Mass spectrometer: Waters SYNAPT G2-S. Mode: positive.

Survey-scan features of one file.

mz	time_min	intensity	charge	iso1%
210.185	7.73	4.2e2	-	-
415.130	7.73	1.8e2	-	-
394.305	7.75	6.2e2	-	-
313.032	7.75	5.5e2	-	-
315.051	7.75	4.8e2	-	-
137.011	7.75	2.5e2	-	-
439.231	7.75	2.1e2	-	-
398.156	7.75	2.0e2	-	-
159.117	7.75	1.5e2	-	-
220.169	7.76	2.2e2	-	-
269.223	7.76	2.1e2	-	-
132.102	7.76	1.9e2	-	-
219.083	7.78	3.2e2	-	-
252.197	7.78	1.5e2	-	-
200.164	7.80	3.9e2	-	-
319.040	7.80	1.5e2	-	-
414.135	7.83	6.7e2	-	-
296.081	7.83	3.9e2	-	-
275.077	7.83	3.7e2	-	-
136.061	7.83	1.8e2	-	-
304.900	7.83	1.5e2	-	-
212.165	7.84	4.6e2	-	-
180.105	7.84	3.9e2	-	-
364.865	7.84	1.7e2	-	-
399.165	7.86	2.3e2	-	-
375.034	7.88	1.8e2	-	-
238.179	7.90	2.2e2	-	-
297.097	7.91	2.4e2	-	-
274.089	7.95	2.9e2	-	-
820.005	7.95	2.4e2	-	-
842.020	7.96	3.6e2	-	-
235.217	7.96	2.5e2	-	-
321.253	7.98	4.5e2	-	-
385.238	7.98	2.7e2	-	-
239.093	8.00	6.2e2	-	-
215.019	8.00	3.1e2	-	-
374.191	8.00	2.2e2	-	-
133.086	8.00	1.4e2	-	-
399.176	8.03	2.5e2	-	-
476.136	8.05	5.1e2	-	-
256.087	8.05	2.8e2	-	-
885.551	8.05	2.0e2	-	-
179.088	8.10	5.6e2	-	-
297.098	8.10	3.3e2	-	-
333.335	8.10	2.1e2	-	-
157.044	8.10	2.0e2	-	-
173.075	8.13	1.9e2	-	-
225.005	8.13	1.7e2	-	-
209.019	8.16	3.6e2	-	-
579.255	8.16	2.8e2	-	-
358.240	8.16	1.7e2	-	-
311.055	8.18	5.4e2	-	-
476.148	8.18	4.8e2	-	-
323.181	8.18	3.5e2	-	-
638.230	8.18	2.3e2	-	-
272.941	8.20	7.5e2	-	-
251.031	8.20	3.6e2	-	-
340.162	8.20	3.2e2	-	-
148.022	8.20	2.7e2	-	-
406.220	8.20	2.7e2	-	-
293.107	8.22	2.0e2	-	-
359.178	8.23	3.8e2	-	-
266.223	8.27	4.8e2	-	-
209.114	8.27	4.1e2	-	-
154.003	8.27	1.9e2	-	-
300.992	8.28	8.4e2	-	-
329.249	8.28	1.9e2	-	-
271.082	8.30	2.6e2	-	-
133.101	8.32	4.5e2	-	-
580.257	8.32	1.5e2	-	-
367.268	8.34	5.0e2	-	-
274.090	8.34	2.5e2	-	-
151.112	8.34	2.1e2	-	-
136.061	8.34	2.0e2	-	-
238.180	8.34	1.9e2	-	-
196.115	8.34	1.6e2	-	-
297.096	8.36	5.2e2	-	-
296.080	8.36	4.5e2	-	-
298.060	8.36	4.0e2	-	-
235.046	8.36	3.3e2	-	-
297.078	8.36	2.5e2	-	-
105.071	8.36	2.2e2	-	-
371.076	8.36	2.2e2	-	-
157.042	8.36	1.8e2	-	-
376.175	8.36	1.8e2	-	-
536.254	8.38	3.0e2	-	-
253.997	8.38	2.0e2	-	-
256.090	8.40	3.6e2	-	-
393.211	8.40	3.1e2	-	-
437.146	8.40	2.6e2	-	-
120.982	8.40	1.9e2	-	-
369.099	8.42	5.3e2	-	-
922.249	8.42	3.7e2	-	-
530.147	8.42	3.5e2	-	-
170.129	8.42	2.3e2	-	-
493.116	8.43	4.7e2	-	-
329.106	8.43	3.6e2	-	-
919.567	8.43	3.1e2	-	-
274.094	8.43	2.2e2	-	-
240.207	8.45	3.1e2	-	-
531.154	8.45	2.4e2	-	-
948.914	8.47	5.1e2	-	-
316.055	8.47	5.0e2	-	-
252.194	8.48	5.5e2	-	-
399.183	8.48	3.2e2	-	-
977.931	8.48	2.8e2	3	153
139.051	8.48	1.8e2	-	-
311.052	8.50	6.0e2	-	-
218.191	8.50	2.7e2	-	-
537.254	8.52	3.0e2	-	-
1007.284	8.52	2.9e2	-	-
272.114	8.52	2.1e2	-	-
313.032	8.54	5.5e2	-	-
1022.626	8.54	3.1e2	-	-
377.184	8.54	2.9e2	-	-
535.103	8.54	2.7e2	-	-
182.190	8.54	2.6e2	-	-
1051.642	8.55	5.2e2	-	-
345.245	8.55	2.8e2	-	-
329.251	8.55	2.5e2	-	-
478.141	8.55	2.4e2	-	-
255.051	8.55	2.4e2	-	-
209.044	8.55	1.6e2	-	-
280.237	8.57	6.6e2	-	-
104.071	8.57	4.1e2	-	-
343.230	8.57	2.8e2	-	-
227.056	8.57	2.4e2	-	-
179.063	8.59	3.0e2	-	-
256.264	8.59	2.1e2	-	-
1169.042	8.60	3.0e2	-	-
168.020	8.60	2.9e2	-	-
477.140	8.63	7.4e2	-	-
229.995	8.63	5.8e2	-	-
256.087	8.63	5.6e2	-	-
298.061	8.63	4.6e2	-	-
892.550	8.63	4.0e2	-	-
881.292	8.63	2.4e2	-	-
212.969	8.65	8.0e2	-	-
196.974	8.65	4.2e2	-	-
273.097	8.65	3.9e2	-	-
531.149	8.65	3.3e2	-	-
914.564	8.67	7.2e2	-	-
341.156	8.67	2.0e2	-	-
120.982	8.67	1.7e2	-	-
151.024	8.68	5.9e2	-	-
958.334	8.68	3.6e2	-	-
305.302	8.68	3.2e2	-	-
914.311	8.68	3.0e2	-	-
770.681	8.68	2.6e2	-	-
258.068	8.68	2.1e2	-	-
210.185	8.70	6.8e2	-	-
570.452	8.70	4.2e2	-	-
614.481	8.70	4.0e2	-	-
136.063	8.70	2.2e2	-	-
240.094	8.72	6.7e2	-	-
297.098	8.72	5.2e2	-	-
274.094	8.72	2.5e2	-	-
197.045	8.72	1.6e2	-	-
1035.386	8.74	2.7e2	-	-
169.016	8.74	2.5e2	-	-
454.174	8.74	2.0e2	-	-
199.180	8.75	7.1e2	-	-
377.179	8.75	3.8e2	-	-
571.456	8.75	1.8e2	-	-
212.019	8.77	6.4e2	-	-
372.191	8.77	5.0e2	-	-
489.132	8.77	3.0e2	-	-
343.226	8.77	2.2e2	-	-
257.082	8.77	1.7e2	-	-
315.263	8.79	4.3e2	-	-
167.994	8.79	2.4e2	-	-
167.154	8.80	4.7e2	-	-
377.187	8.82	2.4e2	-	-
309.253	8.84	5.5e2	-	-
252.094	8.86	2.9e2	-	-
340.230	8.86	2.7e2	-	-
354.209	8.86	2.3e2	-	-
438.145	8.86	2.1e2	-	-
278.902	8.86	1.8e2	-	-
236.167	8.87	8.5e2	-	-
272.112	8.87	2.7e2	-	-
221.080	8.90	4.7e2	-	-
274.092	8.90	4.0e2	-	-
256.088	8.90	4.0e2	-	-
196.994	8.90	2.5e2	-	-
273.006	8.92	3.4e2	-	-
417.135	8.92	2.6e2	-	-
375.199	8.95	4.9e2	-	-
337.198	8.95	3.6e2	-	-
251.161	8.95	2.9e2	-	-
157.044	8.95	2.6e2	-	-
477.144	8.97	7.0e2	-	-
442.335	8.97	3.3e2	-	-
400.184	8.97	3.0e2	-	-
236.200	8.97	2.8e2	-	-
470.185	8.97	2.5e2	-	-
221.201	8.99	7.3e2	-	-
228.017	8.99	2.7e2	-	-
149.024	8.99	2.6e2	-	-
535.105	9.00	3.0e2	-	-
351.215	9.00	2.8e2	-	-
292.227	9.02	8.9e2	-	-
204.072	9.02	3.9e2	-	-
241.088	9.02	2.8e2	-	-
425.311	9.02	2.7e2	-	-
373.185	9.04	4.2e2	-	-
170.129	9.04	2.9e2	-	-
275.077	9.04	2.6e2	-	-
132.102	9.04	2.4e2	-	-
537.252	9.06	5.4e2	-	-
273.004	9.06	2.7e2	-	-
255.048	9.06	2.3e2	-	-
832.627	9.06	1.7e2	-	-
343.228	9.07	6.4e2	-	-
313.074	9.07	3.8e2	-	-
315.279	9.07	2.7e2	-	-
341.214	9.07	2.4e2	-	-
383.222	9.07	2.4e2	-	-
377.188	9.09	3.0e2	-	-
477.297	9.09	2.4e2	-	-
214.000	9.09	2.4e2	-	-
254.982	9.11	5.9e2	-	-
313.032	9.11	4.3e2	-	-
470.181	9.11	3.0e2	-	-
213.970	9.11	2.8e2	-	-
315.123	9.11	1.9e2	-	-
221.201	9.12	9.3e2	-	-
196.033	9.12	3.1e2	-	-
420.238	9.12	1.7e2	-	-
473.156	9.14	4.7e2	-	-
204.175	9.17	8.2e2	-	-
377.176	9.17	6.4e2	-	-
369.096	9.17	5.9e2	-	-
279.230	9.17	5.4e2	-	-
154.982	9.17	5.3e2	-	-
256.265	9.17	5.0e2	-	-
238.078	9.17	4.7e2	-	-
221.082	9.17	3.8e2	-	-
209.012	9.17	3.6e2	-	-
215.019	9.17	3.6e2	-	-
165.039	9.17	3.2e2	-	-
154.003	9.17	2.9e2	-	-
358.242	9.17	2.5e2	-	-
417.135	9.17	2.3e2	-	-
394.206	9.17	2.2e2	-	-
120.982	9.17	1.9e2	-	-
591.215	9.19	8.5e2	-	-
150.113	9.19	8.0e2	-	-
185.165	9.19	6.1e2	-	-
360.173	9.19	4.8e2	-	-
330.315	9.19	3.9e2	-	-
379.245	9.20	2.3e2	-	-
832.635	9.22	2.4e2	-	-
226.216	9.24	7.0e2	-	-
158.096	9.24	6.6e2	-	-
1034.375	9.24	5.5e2	-	-
325.219	9.24	3.1e2	-	-
211.992	9.24	2.3e2	-	-
218.188	9.24	1.9e2	-	-
385.071	9.26	5.0e2	-	-
356.223	9.26	3.2e2	-	-
653.218	9.26	2.7e2	-	-
333.062	9.26	2.5e2	-	-
484.197	9.27	3.0e2	-	-
377.183	9.29	5.2e2	-	-
345.244	9.29	4.1e2	-	-
209.030	9.29	2.0e2	-	-
221.079	9.32	5.4e2	-	-
213.971	9.32	1.9e2	-	-
876.661	9.32	1.6e2	-	-
400.162	9.34	4.3e2	-	-
454.170	9.34	3.1e2	-	-
514.126	9.34	2.9e2	-	-
196.015	9.34	2.8e2	-	-
152.021	9.34	2.2e2	-	-
250.197	9.34	2.0e2	-	-
350.088	9.36	2.4e2	-	-
169.015	9.38	2.8e2	-	-
552.079	9.38	2.6e2	-	-
256.264	9.38	2.5e2	-	-
135.063	9.38	2.4e2	-	-
138.009	9.38	2.2e2	-	-
211.061	9.38	2.0e2	-	-
462.211	9.39	3.8e2	-	-
494.117	9.41	4.7e2	-	-
192.159	9.41	2.5e2	-	-
252.017	9.41	2.4e2	-	-
109.101	9.41	1.6e2	-	-
154.983	9.44	6.8e2	-	-
154.003	9.44	3.8e2	-	-
383.224	9.44	3.7e2	-	-
230.980	9.44	2.9e2	-	-
358.238	9.44	2.6e2	-	-
271.082	9.44	2.6e2	-	-
298.097	9.44	2.3e2	-	-
197.026	9.44	2.3e2	-	-
490.135	9.44	1.9e2	-	-
238.082	9.44	1.9e2	-	-
600.344	9.46	6.5e2	-	-
284.329	9.46	4.5e2	-	-
157.171	9.46	3.9e2	-	-
571.329	9.46	3.4e2	-	-
593.217	9.46	2.9e2	-	-
612.315	9.46	2.8e2	-	-
197.975	9.46	2.1e2	-	-
197.010	9.46	1.9e2	-	-
615.017	9.47	6.3e2	-	-
551.076	9.47	5.4e2	-	-
180.104	9.47	3.3e2	-	-
159.117	9.49	6.1e2	-	-
571.459	9.49	5.0e2	-	-
373.179	9.49	5.0e2	-	-
199.181	9.49	3.6e2	-	-
252.092	9.49	3.3e2	-	-
484.198	9.49	3.2e2	-	-
238.986	9.49	2.2e2	-	-
553.076	9.49	2.2e2	-	-
1036.384	9.49	1.8e2	-	-
1021.368	9.49	1.6e2	-	-
385.237	9.51	5.1e2	-	-
357.101	9.51	4.2e2	-	-
600.678	9.51	3.6e2	-	-
121.014	9.51	2.5e2	-	-
228.055	9.51	1.4e2	-	-
347.081	9.51	1.4e2	-	-
450.164	9.52	2.8e2	-	-
483.351	9.52	2.0e2	-	-
433.169	9.54	5.9e2	-	-
500.377	9.54	4.9e2	-	-
196.061	9.54	2.2e2	-	-
453.179	9.56	5.3e2	-	-
284.332	9.56	4.4e2	-	-
199.148	9.56	3.6e2	-	-
327.234	9.58	6.0e2	-	-
217.158	9.58	3.9e2	-	-
315.279	9.58	3.4e2	-	-
350.090	9.58	3.4e2	-	-
193.159	9.58	3.3e2	-	-
330.314	9.58	2.6e2	-	-
462.212	9.58	1.6e2	-	-
241.089	9.59	6.9e2	-	-
256.088	9.59	5.5e2	-	-
470.185	9.59	4.6e2	1	44
353.214	9.59	3.5e2	-	-
210.185	9.59	2.5e2	-	-
236.170	9.59	2.4e2	-	-
400.180	9.61	3.6e2	-	-
318.053	9.61	3.3e2	-	-
250.178	9.63	5.9e2	-	-
228.196	9.63	5.1e2	-	-
175.148	9.63	5.1e2	-	-
325.216	9.63	3.1e2	-	-
100.112	9.64	7.3e2	-	-
180.038	9.64	3.2e2	-	-
372.204	9.64	3.1e2	-	-
473.102	9.64	2.2e2	-	-
138.128	9.64	1.9e2	-	-
272.934	9.64	1.7e2	-	-
478.139	9.66	5.0e2	-	-
373.193	9.66	2.4e2	-	-
183.013	9.66	2.3e2	-	-
215.019	9.68	3.2e2	-	-
978.314	9.68	2.2e2	-	-
494.113	9.71	8.7e2	-	-
254.998	9.71	4.6e2	-	-
138.988	9.71	4.5e2	-	-
390.196	9.71	4.0e2	-	-
182.035	9.71	3.5e2	-	-
245.996	9.71	2.9e2	-	-
259.013	9.71	2.8e2	-	-
214.966	9.71	2.7e2	-	-
386.237	9.71	2.3e2	-	-
149.023	9.71	2.2e2	-	-
281.247	9.71	2.2e2	-	-
255.064	9.72	6.0e2	-	-
345.245	9.72	5.4e2	-	-
252.096	9.72	3.9e2	-	-
132.102	9.72	2.9e2	-	-
238.985	9.72	2.9e2	-	-
258.070	9.72	2.0e2	-	-
214.001	9.74	6.5e2	-	-
1006.344	9.74	4.2e2	-	-
111.092	9.74	3.6e2	-	-
274.007	9.74	2.9e2	-	-
196.994	9.74	2.8e2	-	-
613.225	9.76	4.6e2	-	-
490.133	9.76	3.4e2	-	-
220.059	9.76	3.0e2	-	-
304.962	9.76	2.0e2	-	-
103.956	9.76	1.9e2	-	-
537.250	9.78	8.3e2	-	-
592.218	9.78	8.1e2	-	-
311.232	9.78	5.9e2	-	-
209.012	9.78	4.7e2	-	-
383.221	9.78	4.2e2	-	-
332.080	9.78	3.6e2	-	-
279.232	9.78	3.4e2	-	-
553.080	9.78	2.7e2	-	-
652.186	9.78	2.5e2	-	-
514.130	9.78	2.3e2	-	-
